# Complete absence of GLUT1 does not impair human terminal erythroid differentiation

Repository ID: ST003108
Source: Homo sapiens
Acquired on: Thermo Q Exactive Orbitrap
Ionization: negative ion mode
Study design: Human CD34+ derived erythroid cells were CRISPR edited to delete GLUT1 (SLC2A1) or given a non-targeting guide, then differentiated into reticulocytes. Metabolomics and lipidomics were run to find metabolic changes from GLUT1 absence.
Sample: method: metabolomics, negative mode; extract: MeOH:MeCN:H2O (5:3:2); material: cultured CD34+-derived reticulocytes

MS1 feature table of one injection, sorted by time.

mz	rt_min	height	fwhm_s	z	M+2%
82.0282	1.66	1.9e3	8	-	-
445.0845	1.66	1.6e3	8	-	-
102.9320	1.66	1.6e3	12	-	-
135.9195	1.66	1.5e3	8	-	-
123.0549	1.66	1.3e3	21	-	-
640.1285	1.67	2.5e3	5	-	-
185.1537	1.67	2.3e3	9	-	-
668.1415	1.67	1.5e3	6	-	-
381.1067	1.68	1.0e4	2	-	-
204.1234	1.68	2.6e3	3	-	-
391.1511	1.69	2.2e4	2	-	-
271.0700	1.69	1.6e4	2	-	-
217.1075	1.69	1.5e4	2	-	-
167.0703	1.69	1.4e4	2	-	-
210.0765	1.69	9.0e3	2	-	-
165.0182	1.69	6.6e3	3	-	-
201.0761	1.69	2.6e3	2	-	-
238.0717	1.70	5.1e4	2	-	-
560.2757	1.70	1.9e4	2	-	-
145.0857	1.70	1.6e4	4	-	-
261.1342	1.70	1.4e4	2	-	-
317.1143	1.70	1.2e4	3	-	-
199.0968	1.70	1.1e4	6	-	-
227.0920	1.70	1.1e4	2	-	-
657.3251	1.70	1.0e4	2	-	-
106.0395	1.70	7.1e3	9	-	-
273.1341	1.70	5.5e3	3	-	-
215.0918	1.70	5.3e3	4	-	-
229.1076	1.70	5.0e3	4	-	-
181.0860	1.70	4.8e3	5	-	-
259.1185	1.70	4.6e3	4	-	-
197.0811	1.70	4.3e3	5	-	-
257.1029	1.70	4.2e3	2	-	-
132.9799	1.70	2.8e3	6	-	-
92.9276	1.70	2.2e3	6	-	-
151.0753	1.70	2.2e3	3	-	-
157.0858	1.70	4.9e4	16	1	-
231.1233	1.70	4.4e4	2	-	-
306.0764	1.70	4.2e4	3	1	-
215.1283	1.70	3.8e4	3	-	-
183.1017	1.70	2.0e4	4	-	-
243.1711	1.70	2.0e4	2	-	-
489.2716	1.70	2.0e4	2	-	-
243.1235	1.70	1.4e4	3	-	-
189.1123	1.70	1.3e4	2	-	-
241.1072	1.70	1.1e4	4	-	-
287.1499	1.70	9.0e3	3	-	-
195.1020	1.70	8.5e3	4	-	-
510.1879	1.70	7.2e3	2	-	-
362.1721	1.70	6.8e3	2	-	-
551.3202	1.70	6.2e3	2	-	-
238.9123	1.70	5.2e3	6	-	-
328.0585	1.70	5.0e3	3	-	-
165.0910	1.70	4.9e3	2	-	-
114.9874	1.70	4.3e3	14	-	-
299.1497	1.70	4.2e3	3	-	-
271.1184	1.70	3.2e3	8	-	-
99.0072	1.70	3.0e3	6	-	-
273.1707	1.70	2.9e3	4	-	-
182.0085	1.71	4.8e4	2	-	-
375.0307	1.71	3.7e4	2	-	-
183.0037	1.71	3.0e4	2	-	-
159.1015	1.71	2.8e4	4	-	-
391.0049	1.71	1.6e4	2	-	-
225.1128	1.71	1.3e4	3	-	-
255.1137	1.71	1.0e4	2	-	-
237.1125	1.71	8.9e3	5	-	-
283.1549	1.71	5.4e3	4	-	-
331.1299	1.71	4.0e3	2	-	-
496.1728	1.71	2.8e3	3	-	-
212.9785	1.72	5.9e4	2	-	-
208.0608	1.72	5.5e4	3	-	-
158.9773	1.72	5.5e4	6	1	19
211.0969	1.72	4.0e4	2	-	-
164.0706	1.72	3.7e4	3	-	-
167.0190	1.72	3.7e4	3	-	-
172.9931	1.72	3.5e4	21	-	-
289.0692	1.72	2.9e4	2	-	-
214.1442	1.72	1.9e4	2	-	-
213.1126	1.72	1.9e4	4	-	-
177.0910	1.72	1.7e4	2	-	-
179.0704	1.72	1.3e4	3	-	-
166.0498	1.72	1.1e4	3	-	-
213.0250	1.72	7.9e3	3	-	-
255.1232	1.72	7.5e3	5	-	-
127.0750	1.72	6.3e3	11	-	-
165.0546	1.72	6.2e3	3	-	-
150.9876	1.72	3.7e3	8	-	-
205.0861	1.72	3.5e3	2	-	-
287.1861	1.72	2.8e3	3	-	-
217.1438	1.72	2.8e3	4	-	-
164.9261	1.72	2.5e3	12	-	-
197.0195	1.73	4.3e4	2	-	-
229.1440	1.73	3.5e4	3	1	-
528.2825	1.73	2.8e4	2	-	-
227.1283	1.73	2.7e4	3	1	30
193.0990	1.73	2.0e4	2	-	-
149.0595	1.73	1.8e4	3	-	-
191.1068	1.73	1.6e4	3	-	-
301.1655	1.73	1.1e4	3	-	-
163.1118	1.73	1.0e4	3	-	-
118.9253	1.73	8.8e3	4	-	-
257.1393	1.73	8.6e3	6	-	-
168.1019	1.73	8.6e3	2	-	-
125.0958	1.73	8.3e3	3	-	-
269.1393	1.73	7.1e3	6	-	-
285.1705	1.73	6.6e3	5	-	-
251.1282	1.73	6.3e3	2	-	-
207.1384	1.73	6.0e3	3	-	-
271.1550	1.73	5.9e3	5	-	-
223.0967	1.73	5.8e3	3	-	-
200.1284	1.73	5.7e3	3	-	-
148.9485	1.73	4.6e3	12	-	-
226.9654	1.73	3.9e3	11	-	-
139.1114	1.73	3.4e3	3	-	-
315.1448	1.73	2.2e3	4	-	-
173.1172	1.74	5.5e4	4	1	-
225.0071	1.74	3.6e4	2	-	-
239.1285	1.74	1.5e4	3	-	-
309.1707	1.74	1.2e4	3	-	-
195.1382	1.74	8.1e3	3	-	-
141.1272	1.74	6.5e3	3	-	-
183.1381	1.74	5.3e3	5	-	-
226.0064	1.74	5.0e3	3	-	-
259.1547	1.74	4.6e3	10	-	-
240.9813	1.74	3.5e3	11	-	-
315.1813	1.74	3.3e3	2	-	-
187.1330	1.75	4.1e4	3	1	-
228.1600	1.75	2.8e4	2	-	-
253.1442	1.75	2.3e4	4	-	-
91.0204	1.75	1.2e4	8	-	-
76.9684	1.75	9.8e3	3	-	-
127.1114	1.75	7.9e3	4	-	-
267.1601	1.75	6.3e3	3	-	-
253.1052	1.75	5.5e3	5	-	-
193.0861	1.75	5.2e3	11	-	-
227.9893	1.76	2.4e4	2	-	-
497.1672	1.76	2.3e4	2	-	-
526.2224	1.76	2.2e4	3	-	-
277.1442	1.76	2.2e4	2	-	-
224.0922	1.76	1.1e4	2	-	-
209.1178	1.76	6.3e3	5	-	-
295.1548	1.76	5.5e3	4	-	-
209.1540	1.76	5.5e3	2	-	-
177.0942	1.76	3.8e3	2	-	-
248.0796	1.76	3.3e4	2	-	-
225.1491	1.76	1.7e4	3	-	-
197.1176	1.76	1.6e4	5	-	-
118.9253	1.76	1.3e4	2	-	-
261.1525	1.76	7.9e3	3	-	-
155.1429	1.76	5.5e3	3	-	-
226.9864	1.76	3.8e3	6	-	-
130.0496	1.76	3.2e3	5	-	-
241.1441	1.77	2.5e4	7	1	-
267.1236	1.77	2.0e4	2	-	-
201.1487	1.77	1.2e4	4	-	-
335.1010	1.77	6.9e3	4	-	-
161.0628	1.77	5.1e3	4	-	-
197.1538	1.77	5.0e3	9	-	-
426.9985	1.77	4.4e3	4	-	-
286.9371	1.77	4.4e3	3	-	-
208.9204	1.77	4.0e3	5	-	-
243.0666	1.77	3.4e3	3	-	-
300.0432	1.78	3.6e4	5	1	-
301.0407	1.78	3.3e4	5	-	-
353.0316	1.78	3.0e4	5	1	42
84.9891	1.78	2.5e4	14	-	-
115.0386	1.78	2.5e4	16	-	-
175.0785	1.78	2.1e4	5	-	-
92.9997	1.78	1.9e4	8	-	-
211.1332	1.78	1.5e4	4	-	-
157.0678	1.78	1.2e4	5	-	-
248.9600	1.78	1.1e4	8	-	-
307.0526	1.78	1.1e4	7	-	-
363.0605	1.78	9.1e3	4	-	-
96.9585	1.78	8.9e3	9	-	-
152.9769	1.78	8.6e3	9	-	-
357.0032	1.78	8.1e3	5	-	-
144.9221	1.78	7.6e3	26	-	-
380.0505	1.78	7.4e3	5	-	-
223.1335	1.78	7.1e3	5	-	-
301.1207	1.78	6.9e3	2	-	-
275.1685	1.78	6.6e3	4	-	-
240.0639	1.78	6.1e3	4	-	-
389.0137	1.78	5.9e3	5	-	-
200.1365	1.78	5.4e3	5	-	-
209.0847	1.78	5.0e3	3	-	-
289.1841	1.78	4.7e3	3	-	-
169.1587	1.78	4.6e3	3	-	-
118.0396	1.78	4.3e3	6	-	-
183.0264	1.78	4.2e3	6	-	-
365.0234	1.78	4.1e3	3	-	-
112.0389	1.78	3.9e3	9	-	-
129.0155	1.78	3.9e3	8	-	-
152.9380	1.78	3.8e3	5	-	-
84.0268	1.78	3.6e3	6	-	-
176.9826	1.78	3.6e3	4	-	-
111.0437	1.78	3.6e3	7	-	-
149.0231	1.78	3.6e3	5	-	-
108.0439	1.78	3.5e3	2	-	-
